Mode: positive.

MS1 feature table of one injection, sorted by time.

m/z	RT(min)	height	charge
533.049	1.05	7.8e1	-
382.968	1.07	8.3e1	-
201.965	1.07	5.8e1	-
271.967	1.09	8.3e1	-
110.007	1.10	5.5e1	-
131.032	1.14	5.5e1	-
238.943	1.15	6.7e1	-
172.973	1.15	5.8e1	-
233.964	1.16	1.3e2	-
382.965	1.16	8.5e1	-
291.006	1.16	6.4e1	-
317.962	1.16	6.1e1	-
322.961	1.17	1.6e2	1
229.963	1.17	1.4e2	-
277.965	1.17	1.3e2	-
321.955	1.17	8.4e1	-
450.838	1.17	6.2e1	-
236.949	1.18	1.8e2	1
396.985	1.18	9.9e1	-
250.963	1.18	8.9e1	-
452.837	1.18	5.7e1	-
234.956	1.18	5.7e1	-
328.960	1.18	5.5e1	-
364.967	1.19	9.4e1	1
366.968	1.23	1.1e2	-
182.967	1.23	8.1e1	-
273.971	1.23	9.5e1	-
141.012	1.24	1.6e2	-
408.979	1.24	8.4e1	-
281.047	1.24	7.9e1	-
271.964	1.26	1.2e2	-
186.975	1.26	1.1e2	-
281.043	1.26	6.9e1	-
101.964	1.27	1.1e2	-
158.959	1.27	9.2e1	-
114.955	1.29	8.1e1	-
140.996	1.29	1.2e2	-
177.045	1.29	5.7e1	-
477.949	1.30	1.3e2	-
182.027	1.30	1.2e2	-
344.075	1.30	9.5e1	-
704.010	1.30	7.7e1	-
483.946	1.30	5.9e1	-
130.083	1.31	1.8e2	-
277.026	1.31	8.9e1	-
396.987	1.31	7.6e1	1
186.970	1.33	1.3e2	-
277.023	1.34	8.2e1	-
140.993	1.34	1.3e2	-
139.985	1.34	7.3e1	-
158.957	1.36	7.4e1	-
128.949	1.36	5.6e1	-
182.961	1.39	6.8e1	-
142.988	1.40	6.3e1	-
150.055	1.40	1.4e2	-
133.029	1.40	7.9e1	-
184.981	1.42	2.2e2	-
340.074	1.43	1.2e2	-
117.960	1.44	5.8e1	-
179.044	1.45	2.2e2	-
291.965	1.45	1.4e2	-
233.052	1.45	9.1e1	-
454.987	1.45	6.0e1	-
186.978	1.45	8.4e1	-
308.509	1.45	6.1e1	-
186.974	1.46	1.1e2	-
147.937	1.46	5.7e1	-
482.095	1.49	2.2e2	1
287.966	1.49	1.1e2	-
297.076	1.49	8.8e1	-
437.962	1.50	1.6e2	-
291.961	1.50	1.5e2	-
438.970	1.50	1.3e2	-
444.964	1.50	5.8e1	-
129.016	1.51	1.4e2	-
294.954	1.51	1.2e2	1
138.999	1.51	1.0e2	-
688.980	1.51	6.0e1	-
454.985	1.53	7.3e1	-
361.945	1.54	1.3e2	-
443.979	1.54	1.1e2	1
364.956	1.54	5.5e1	-
682.983	1.55	1.5e2	1
252.964	1.55	6.8e1	-
689.987	1.56	8.0e1	-
277.025	1.56	7.0e1	-
145.048	1.56	5.6e1	-
460.015	1.57	1.4e2	-
416.006	1.58	1.0e2	1
928.003	1.58	1.0e2	1
688.998	1.58	9.1e1	-
948.036	1.58	8.7e1	1
461.990	1.58	8.7e1	-
130.041	1.58	8.5e1	-
467.961	1.58	7.8e1	-
532.969	1.58	7.3e1	-
499.951	1.58	5.8e1	-
438.049	1.58	5.4e1	-
128.049	1.58	5.4e1	-
251.959	1.59	1.4e2	-
851.052	1.59	1.0e2	1
393.996	1.59	7.3e1	-
935.000	1.59	6.6e1	-
1423.958	1.59	6.2e1	1
145.045	1.59	5.7e1	-
705.997	1.59	5.5e1	-
396.044	1.60	2.2e2	-
414.007	1.60	2.2e2	-
146.060	1.60	2.1e2	1
497.959	1.60	2.1e2	-
475.995	1.60	1.7e2	-
952.990	1.60	1.1e2	1
948.022	1.60	8.4e1	-
637.017	1.60	8.3e1	1
294.975	1.60	8.1e1	-
465.962	1.60	7.7e1	-
253.960	1.60	7.2e1	-
486.971	1.60	5.5e1	-
639.019	1.61	1.7e2	1
178.031	1.61	1.5e2	-
732.034	1.61	1.2e2	-
292.985	1.61	1.0e2	-
380.072	1.61	6.9e1	-
966.964	1.61	6.3e1	-
950.024	1.61	5.6e1	-
255.984	1.63	7.9e1	-
130.044	1.64	8.1e1	-
450.835	1.64	5.6e1	-
326.959	1.66	1.3e2	-
182.958	1.67	7.8e1	-
147.934	1.67	5.6e1	-
326.962	1.67	1.3e2	-
211.959	1.67	1.3e2	-
452.837	1.67	6.2e1	-
231.969	1.68	8.1e1	-
454.835	1.68	5.7e1	-
130.047	1.68	5.7e1	-
228.962	1.69	2.0e2	1
252.967	1.69	1.1e2	-
169.972	1.69	1.1e2	-
224.967	1.69	7.9e1	-
186.978	1.71	9.3e1	-
277.029	1.71	8.3e1	-
185.968	1.72	8.3e1	-
297.073	1.73	6.1e1	-
186.966	1.76	1.6e2	-
182.961	1.76	6.7e1	-
142.989	1.78	7.2e1	-
270.088	1.78	6.0e1	-
482.091	1.82	5.8e1	-
312.122	1.83	6.7e1	-
297.078	1.83	6.3e1	1
182.076	1.84	1.5e2	1
101.021	1.84	1.0e2	-
289.971	1.84	6.4e1	1
139.982	1.84	6.0e1	-
173.983	1.84	5.6e1	-
128.949	1.84	5.4e1	-
217.964	1.85	1.4e2	-
307.071	1.85	1.3e2	2
171.987	1.85	1.2e2	-
140.953	1.88	5.6e1	-
186.967	1.90	1.5e2	-
241.149	1.91	6.3e1	-
210.056	1.95	8.7e1	-
147.939	1.95	5.8e1	-
182.960	1.96	7.9e1	-
160.076	1.96	7.3e1	-
192.047	1.96	7.2e1	-
505.982	1.96	7.2e1	-
372.109	1.96	7.0e1	-
425.016	1.96	6.9e1	1
428.023	1.96	6.0e1	-
138.977	1.97	5.3e1	-
186.949	1.98	6.7e1	-
139.985	2.00	7.9e1	-
140.950	2.04	5.7e1	-
140.032	2.05	7.2e1	-
180.083	2.11	1.4e2	-
342.130	2.11	1.1e2	-
297.077	2.13	6.0e1	-
241.928	2.15	1.6e2	-
240.922	2.15	1.2e2	-
147.945	2.15	1.2e2	-
374.894	2.15	1.1e2	-
336.920	2.15	1.0e2	-
199.921	2.15	6.6e1	-
241.457	2.15	6.5e1	-
331.922	2.15	5.9e1	-
401.915	2.16	1.7e2	-
247.922	2.16	1.2e2	-
143.006	2.16	1.9e2	-
142.294	2.16	1.8e2	-
144.003	2.16	1.6e2	-
124.980	2.16	1.5e2	-
240.459	2.16	1.3e2	-
286.928	2.16	1.3e2	-
197.926	2.16	1.2e2	-
377.923	2.16	1.1e2	-
142.353	2.16	1.0e2	-
284.951	2.16	9.0e1	-
169.965	2.16	9.0e1	-
258.930	2.16	8.8e1	-
277.952	2.16	7.2e1	-
376.891	2.16	6.3e1	-
479.922	2.16	5.8e1	-
282.933	2.16	5.5e1	-
292.934	2.17	1.3e2	-
163.988	2.17	1.0e2	-
372.895	2.17	9.5e1	-
342.918	2.17	8.7e1	-
289.013	2.17	8.5e1	-
399.912	2.17	6.0e1	-
472.920	2.17	5.6e1	-
321.039	2.19	1.6e2	1
254.156	2.21	1.0e2	-
186.964	2.23	1.4e2	1
380.831	2.24	5.5e1	-
142.987	2.25	5.7e1	-
103.056	2.26	1.7e2	-
247.983	2.32	1.0e2	-
209.038	2.34	9.6e1	-
521.989	2.34	5.9e1	-
210.071	2.36	1.3e2	-
321.087	2.37	1.2e2	-
305.116	2.37	7.5e1	-
130.964	2.38	5.7e1	-
154.964	2.38	8.6e1	-
114.958	2.39	6.8e1	-
355.046	2.40	7.0e1	1
291.076	2.40	6.7e1	-
185.998	2.40	6.4e1	-
275.104	2.40	6.2e1	-
154.966	2.43	7.7e1	-
138.975	2.44	8.7e1	-
128.949	2.44	6.5e1	-
242.051	2.49	6.9e1	-
196.056	2.50	8.8e1	-
142.988	2.53	6.6e1	-
140.950	2.54	7.9e1	-
140.991	2.56	1.2e2	-
182.961	2.57	6.2e1	1
432.849	2.57	5.3e1	-
256.040	2.60	9.7e1	-
308.124	2.60	1.2e2	-
158.958	2.66	1.7e2	-
186.965	2.66	1.4e2	-
433.117	2.66	1.0e2	-
149.930	2.66	5.5e1	-
206.041	2.70	1.2e2	-
471.092	2.71	1.1e2	-
128.950	2.72	6.5e1	-
341.124	2.73	5.8e1	-
138.976	2.76	9.6e1	-
296.001	2.78	7.9e1	-
220.078	2.79	2.2e2	1
400.136	2.79	2.2e2	-
294.004	2.79	1.2e2	-
453.048	2.79	9.5e1	1
540.005	2.79	6.9e1	-
319.120	2.80	1.5e2	-
534.009	2.80	1.4e2	-
456.055	2.80	1.1e2	-
353.066	2.86	2.2e2	-
350.058	2.86	1.2e2	-
135.099	2.86	9.1e1	-
182.962	2.86	6.4e1	-
191.016	2.87	9.5e1	-
186.950	2.87	9.4e1	-
128.949	2.87	6.2e1	-
443.227	2.90	6.5e1	-
130.062	2.91	1.9e2	1
284.988	2.91	6.8e1	-
246.969	2.92	1.9e2	-
437.013	2.92	1.7e2	1
289.985	2.92	1.3e2	-
285.983	2.92	1.1e2	-
244.970	2.92	7.0e1	-
157.972	2.93	8.7e1	-
113.962	2.95	1.2e2	-
186.963	2.98	1.5e2	-
140.951	2.98	8.0e1	-
493.966	3.01	5.7e1	-
400.010	3.03	8.8e1	-
398.014	3.04	1.4e2	-
516.969	3.04	8.6e1	1
470.966	3.04	8.1e1	-
712.932	3.04	7.0e1	-
451.962	3.04	7.0e1	-
316.936	3.04	6.4e1	-
918.041	3.04	5.4e1	-
374.067	3.04	1.2e2	-
769.956	3.04	1.2e2	1
577.057	3.04	1.1e2	-
392.140	3.04	1.1e2	-
509.942	3.04	9.2e1	-
476.966	3.04	8.5e1	-
792.885	3.04	6.8e1	-
1375.985	3.04	6.8e1	1
927.973	3.04	6.7e1	-
1054.899	3.04	6.6e1	-
714.935	3.04	6.0e1	-
819.071	3.04	5.8e1	-
474.963	3.05	1.4e2	-
899.022	3.05	1.2e2	1
114.035	3.05	1.1e2	-
579.047	3.05	7.6e1	-
916.042	3.05	7.5e1	-
689.999	3.05	7.4e1	-
1052.904	3.05	6.8e1	-
794.887	3.05	6.6e1	-
616.073	3.05	6.6e1	-
1379.981	3.05	5.8e1	-
330.204	3.06	7.0e1	-
640.032	3.06	6.4e1	-
445.992	3.06	6.4e1	-
482.966	3.06	6.0e1	-
800.106	3.08	1.3e2	-
347.122	3.08	8.7e1	-
145.044	3.08	5.6e1	-
381.060	3.09	1.4e2	-
191.030	3.09	6.4e1	-
493.966	3.10	5.6e1	-
493.959	3.10	5.7e1	-
139.985	3.12	8.1e1	-
764.038	3.12	5.5e1	-
384.013	3.13	8.9e1	-
425.034	3.13	8.8e1	-
154.024	3.13	7.0e1	-
388.985	3.14	8.6e1	1
388.993	3.15	7.9e1	-
339.978	3.15	7.0e1	-
413.128	3.15	1.1e2	-
191.029	3.16	9.0e1	-
177.051	3.17	5.8e1	-
307.161	3.18	8.3e1	-
147.933	3.20	6.2e1	-
130.963	3.20	5.8e1	-
125.963	3.20	5.8e1	-
184.982	3.20	1.6e2	-
145.952	3.20	1.1e2	-
333.138	3.20	9.1e1	-
101.964	3.20	7.7e1	-
140.991	3.21	1.0e2	-
186.964	3.22	1.5e2	-
137.962	3.22	5.6e1	-
117.958	3.24	1.5e2	-
339.056	3.27	9.2e1	-
176.966	3.28	7.0e1	-
428.997	3.29	9.1e1	-
426.996	3.29	7.9e1	-
182.959	3.29	6.1e1	-
798.109	3.31	2.0e2	-
554.020	3.31	1.9e2	1
801.124	3.31	1.5e2	-
803.119	3.31	1.2e2	-
721.172	3.31	1.1e2	1
376.979	3.31	8.7e1	-
468.061	3.31	7.8e1	-
1594.161	3.31	7.1e1	-
1592.168	3.31	6.8e1	-
373.984	3.31	6.7e1	-
987.209	3.32	2.1e2	1
494.106	3.32	1.8e2	-
185.118	3.32	1.8e2	-
218.116	3.32	1.4e2	-
138.124	3.32	1.2e2	-
967.172	3.32	9.1e1	-
452.103	3.32	8.0e1	-
556.111	3.32	8.0e1	-
436.133	3.32	7.8e1	-
463.063	3.32	6.3e1	-
714.073	3.32	6.1e1	-
136.109	3.32	5.7e1	-
204.117	3.33	1.6e2	-
1040.121	3.33	1.1e2	-
379.975	3.33	1.1e2	-
623.163	3.33	9.6e1	-
532.054	3.33	7.6e1	-
516.079	3.33	7.3e1	-
918.132	3.33	7.0e1	-
920.113	3.33	5.9e1	-
378.981	3.33	5.5e1	-
712.079	3.34	1.1e2	-
546.016	3.34	6.0e1	-
850.109	3.35	1.1e2	-
508.969	3.35	8.7e1	-
502.977	3.35	8.7e1	-
422.013	3.35	7.0e1	1
807.052	3.36	7.2e1	-
852.107	3.36	5.7e1	-
235.980	3.37	9.0e1	-
353.996	3.37	6.4e1	-
357.002	3.37	5.6e1	-
140.948	3.42	7.7e1	-
141.958	3.43	1.1e2	-
182.958	3.43	5.7e1	-
137.962	3.45	6.8e1	-
114.959	3.45	5.5e1	-
186.964	3.46	1.4e2	-
